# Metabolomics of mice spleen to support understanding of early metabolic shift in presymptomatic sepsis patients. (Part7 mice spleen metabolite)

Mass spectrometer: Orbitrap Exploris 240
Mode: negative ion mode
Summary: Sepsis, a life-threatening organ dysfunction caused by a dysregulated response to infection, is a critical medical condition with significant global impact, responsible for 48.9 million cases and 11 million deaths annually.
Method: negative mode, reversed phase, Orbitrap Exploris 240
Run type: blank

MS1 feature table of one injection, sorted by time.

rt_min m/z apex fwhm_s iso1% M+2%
8.89 221.843 3.1e4 6 - -
8.89 102.957 3.0e4 7 - -
8.89 539.825 2.7e4 4 - -
8.89 306.908 2.7e4 7 - -
8.89 690.749 2.6e4 7 - -
8.90 187.889 2.3e4 7 - -
8.91 149.004 3.9e4 5 - -
8.91 617.768 3.7e4 23 - -
8.91 357.922 3.6e4 4 - -
8.91 458.862 3.4e4 6 - -
8.91 538.801 3.2e4 20 - -
8.91 191.946 3.1e4 7 - -
8.91 132.923 3.1e4 8 - -
8.91 218.952 3.0e4 4 - -
8.91 190.924 3.0e4 5 - -
8.91 657.749 2.9e4 4 - -
8.91 654.805 2.6e4 5 - -
8.92 462.878 8.3e4 23 - -
8.92 414.851 3.5e4 9 - -
8.92 216.870 3.3e4 11 - -
8.92 330.899 3.2e4 24 - -
8.92 522.776 3.0e4 5 - -
8.92 182.902 2.3e4 4 - -
8.93 544.997 6.9e4 3 - -
8.93 338.874 5.6e4 11 - -
8.93 212.921 5.5e4 9 - -
8.93 241.914 5.5e4 7 - -
8.93 269.877 5.0e4 13 - -
8.93 147.947 4.8e4 16 - -
8.93 83.931 4.0e4 4 - -
8.93 174.926 3.9e4 34 - -
8.93 410.812 3.6e4 11 - -
8.93 488.779 3.1e4 11 - -
8.93 365.884 2.4e4 5 - -
8.94 212.911 8.0e4 4 - -
8.94 102.934 6.6e4 5 - -
8.94 778.711 3.8e4 9 - -
8.94 756.740 3.8e4 10 - -
8.94 285.853 3.4e4 8 - -
8.94 520.911 3.0e4 6 - -
8.94 236.920 2.6e4 3 - -
8.95 205.883 5.1e4 11 - -
8.95 175.910 4.7e4 11 - -
8.95 283.856 3.7e4 12 - -
8.95 160.893 3.3e4 14 - -
8.95 89.941 2.9e4 14 - -
8.97 525.087 9.4e4 6 - -
8.97 593.075 7.8e4 7 - -
8.97 515.131 5.8e4 5 - -
8.97 616.769 4.4e4 4 - -
8.97 451.808 3.8e4 5 - -
8.97 679.705 3.8e4 5 - -
8.97 441.127 3.6e4 4 - -
8.97 403.850 3.6e4 12 - -
8.97 218.869 3.2e4 6 - -
8.97 793.691 3.1e4 8 - -
8.97 408.842 3.0e4 3 - -
8.97 162.934 3.0e4 7 - -
8.97 119.033 2.8e4 8 - -
8.97 237.959 2.7e4 7 - -
8.97 372.900 2.5e4 5 - -
8.98 603.029 4.5e4 3 - -
8.98 117.000 3.2e4 17 - -
8.98 262.858 3.1e4 4 - -
8.99 661.062 5.9e4 7 - -
8.99 384.874 3.7e4 5 - -
8.99 611.717 3.3e4 9 - -
8.99 157.863 3.1e4 8 - -
8.99 260.902 3.1e4 10 - -
8.99 602.765 3.0e4 3 - -
8.99 305.910 3.0e4 11 - -
8.99 292.883 2.8e4 7 - -
9.00 474.781 5.1e4 42 - -
9.00 673.742 4.3e4 64 - -
9.00 489.825 3.9e4 25 - -
9.00 654.804 3.8e4 5 - -
9.00 181.908 3.3e4 9 - -
9.00 165.894 2.9e4 8 - -
9.00 468.816 2.5e4 10 - -
9.00 176.949 2.5e4 7 - -
9.01 102.933 6.9e4 4 - -
9.01 293.179 5.4e4 18 - -
9.01 355.849 3.6e4 8 - -
9.01 667.704 3.5e4 10 - -
9.01 180.919 3.3e4 6 - -
9.01 418.846 2.7e4 3 - -
9.01 507.876 2.7e4 5 - -
9.02 171.879 3.9e4 12 - -
9.02 159.008 3.2e4 21 - -
9.02 146.884 3.2e4 5 - -
9.02 114.949 3.0e4 5 - -
9.02 482.811 2.5e4 3 - -
9.03 155.897 4.8e4 165 - -
9.03 178.904 4.2e4 27 - -
9.03 323.169 3.4e4 14 - -
9.03 598.779 3.3e4 9 - -
9.03 141.936 3.1e4 10 - -
9.03 517.779 3.1e4 34 - -
9.03 330.827 2.7e4 9 - -
9.04 678.796 3.1e4 10 - -
